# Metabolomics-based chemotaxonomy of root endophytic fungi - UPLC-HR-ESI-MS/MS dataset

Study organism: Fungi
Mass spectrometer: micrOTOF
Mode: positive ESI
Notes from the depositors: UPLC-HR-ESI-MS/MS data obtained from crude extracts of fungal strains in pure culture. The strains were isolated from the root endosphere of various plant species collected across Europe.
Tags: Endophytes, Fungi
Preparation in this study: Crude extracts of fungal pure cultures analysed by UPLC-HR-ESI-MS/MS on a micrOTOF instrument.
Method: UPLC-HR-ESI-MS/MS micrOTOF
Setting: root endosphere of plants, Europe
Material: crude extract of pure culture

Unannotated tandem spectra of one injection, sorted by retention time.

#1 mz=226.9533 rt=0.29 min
mzs: [100.017, 100.023, 100.029, 100.036, 100.042, 100.048, 100.055, 105.006, 126.901, 154.099, 162.059]
intensities: [169, 675, 999, 714, 337, 182, 104, 830, 350, 818, 804]

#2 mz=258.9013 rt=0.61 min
mzs: [97.969, 97.976, 100.061, 100.067, 100.074, 100.080, 100.984, 100.991, 100.997, 101.004, 123.067, 124.076, 124.998, 142.067, 167.119, 168.122, 190.101, 196.129]
intensities: [314, 303, 449, 808, 685, 337, 314, 741, 763, 359, 685, 999, 965, 573, 561, 595, 483, 651]

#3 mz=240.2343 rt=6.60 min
mzs: [102.015, 111.039, 116.952, 118.026, 125.005, 190.075, 211.015]
intensities: [758, 999, 806, 435, 967, 628, 790]

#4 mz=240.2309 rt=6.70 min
mzs: [95.018, 95.025, 95.968, 95.974, 95.980, 95.987, 95.993, 116.931, 118.026, 125.916, 127.037, 146.039, 155.973, 159.988]
intensities: [129, 112, 181, 448, 465, 250, 112, 801, 396, 181, 362, 560, 560, 999]

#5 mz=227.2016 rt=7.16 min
mzs: [126.987, 130.054, 141.916, 172.991, 184.055]
intensities: [681, 999, 118, 905, 764]

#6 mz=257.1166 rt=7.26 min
mzs: [95.055, 95.062, 95.068, 105.045, 112.941, 113.854, 114.968, 116.945, 149.995, 155.086, 159.114, 233.088]
intensities: [421, 445, 241, 999, 710, 361, 470, 445, 470, 867, 626, 554]

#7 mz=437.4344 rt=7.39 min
mzs: [105.078, 118.032, 119.077, 133.107, 134.068, 153.036, 153.130, 195.117, 196.120, 207.186, 219.071, 223.075, 224.091, 255.041, 261.861, 267.150, 297.127, 377.961, 379.185]
intensities: [603, 720, 666, 540, 720, 810, 585, 585, 729, 702, 531, 648, 576, 657, 603, 504, 558, 486, 999]

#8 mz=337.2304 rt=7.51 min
mzs: [119.833, 139.993, 140.068, 221.201]
intensities: [197, 999, 605, 893]

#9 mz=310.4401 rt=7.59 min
mzs: [97.060, 97.066, 97.072, 109.073, 123.074, 123.102, 129.056, 131.085, 141.062, 151.109, 210.914, 260.117, 307.017]
intensities: [519, 733, 493, 573, 866, 506, 999, 733, 733, 706, 639, 599, 440]

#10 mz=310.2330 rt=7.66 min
mzs: [95.080, 98.070, 98.076, 98.082, 102.947, 121.088, 131.857, 152.048, 161.082, 187.101, 203.147]
intensities: [228, 403, 561, 333, 999, 228, 333, 438, 754, 193, 473]

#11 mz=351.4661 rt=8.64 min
mzs: [108.855, 280.113, 334.260]
intensities: [999, 833, 833]

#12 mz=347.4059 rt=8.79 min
mzs: [109.087, 149.933, 163.063, 170.088, 175.986, 181.001, 183.169, 240.221, 257.246, 319.210, 336.691]
intensities: [961, 487, 337, 612, 712, 924, 999, 699, 662, 912, 237]

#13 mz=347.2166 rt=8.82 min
mzs: [95.080, 95.086, 95.093, 95.099, 100.067, 100.074, 100.080, 100.086, 109.100, 115.043, 175.978, 185.091, 206.072, 208.147, 223.047, 232.062, 255.304, 256.249, 256.941, 271.276]
intensities: [546, 946, 813, 426, 506, 999, 893, 453, 879, 373, 959, 786, 546, 546, 639, 906, 866, 653, 306, 786]

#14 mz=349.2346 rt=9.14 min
mzs: [107.079, 129.020, 185.125, 185.956, 187.144, 191.101, 209.827, 237.913, 249.302, 266.911, 300.310, 330.243]
intensities: [869, 999, 565, 724, 927, 796, 825, 261, 232, 261, 695, 956]

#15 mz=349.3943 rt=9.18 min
mzs: [120.091, 140.008, 169.095, 174.985, 182.946, 186.181, 221.012, 221.806, 264.953, 265.212, 270.148, 322.338, 345.335]
intensities: [602, 541, 590, 951, 590, 325, 385, 349, 999, 746, 626, 710, 433]

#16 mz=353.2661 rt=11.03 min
mzs: [144.088, 156.807, 158.993, 159.025, 198.028, 199.991, 200.035, 221.116, 222.042, 224.082, 299.024, 311.204]
intensities: [609, 359, 281, 281, 437, 500, 390, 250, 999, 297, 656, 812]

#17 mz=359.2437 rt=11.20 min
mzs: [99.079, 99.085, 99.091, 99.098, 130.090, 146.992, 157.069, 183.066, 187.075, 199.093, 226.991, 268.980, 325.127]
intensities: [435, 919, 870, 370, 725, 644, 532, 741, 854, 886, 628, 999, 338]

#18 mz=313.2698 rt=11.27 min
mzs: [98.082, 98.089, 98.095, 111.119, 113.110, 268.334]
intensities: [145, 193, 145, 774, 999, 129]

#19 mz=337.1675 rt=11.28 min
mzs: [97.079, 97.085, 97.091, 110.084, 119.077, 128.977, 142.993, 159.980, 174.943, 185.022, 191.013, 192.033, 201.016, 215.989, 224.139, 233.147, 239.139, 255.995]
intensities: [437, 635, 479, 999, 520, 677, 603, 718, 656, 718, 468, 437, 728, 500, 312, 312, 864, 583]

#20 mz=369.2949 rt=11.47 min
mzs: [95.987, 95.993, 95.999, 111.093, 145.020, 155.007, 187.075, 208.064, 212.865, 284.981]
intensities: [165, 268, 196, 803, 546, 679, 999, 608, 185, 566]

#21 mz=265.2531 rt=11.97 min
mzs: [95.080, 95.086, 95.093, 95.099, 95.105, 95.111, 107.086, 118.019, 136.054, 144.043, 160.004, 165.163, 171.965, 200.018, 227.259]
intensities: [404, 939, 999, 535, 250, 155, 595, 987, 654, 844, 701, 785, 785, 571, 630]

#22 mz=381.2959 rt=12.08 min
mzs: [95.074, 95.080, 95.086, 95.093, 124.076, 135.107, 155.070, 157.077, 171.108, 191.795, 237.159, 293.220]
intensities: [448, 666, 487, 179, 999, 704, 538, 615, 781, 602, 794, 435]

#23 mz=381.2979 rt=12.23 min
mzs: [107.093, 118.026, 150.860, 151.070, 161.002, 184.133, 338.371]
intensities: [999, 824, 206, 809, 460, 809, 666]

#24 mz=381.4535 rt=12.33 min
mzs: [121.102, 157.085, 190.110, 222.005, 268.990, 379.185]
intensities: [730, 295, 999, 384, 384, 768]

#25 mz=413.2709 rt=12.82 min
mzs: [107.073, 111.119, 125.119, 137.130, 145.112, 149.086, 151.141, 163.112, 176.999, 177.075, 201.124, 207.140, 346.812, 411.339, 411.403]
intensities: [970, 359, 466, 398, 562, 630, 456, 640, 378, 776, 999, 834, 330, 349, 271]

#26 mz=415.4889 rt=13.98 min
mzs: [156.990, 243.034, 252.875, 360.306, 411.377, 411.403, 411.481, 412.357, 413.338]
intensities: [943, 999, 591, 169, 506, 281, 225, 971, 859]

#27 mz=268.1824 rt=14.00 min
mzs: [124.991, 138.996, 209.110]
intensities: [140, 614, 999]
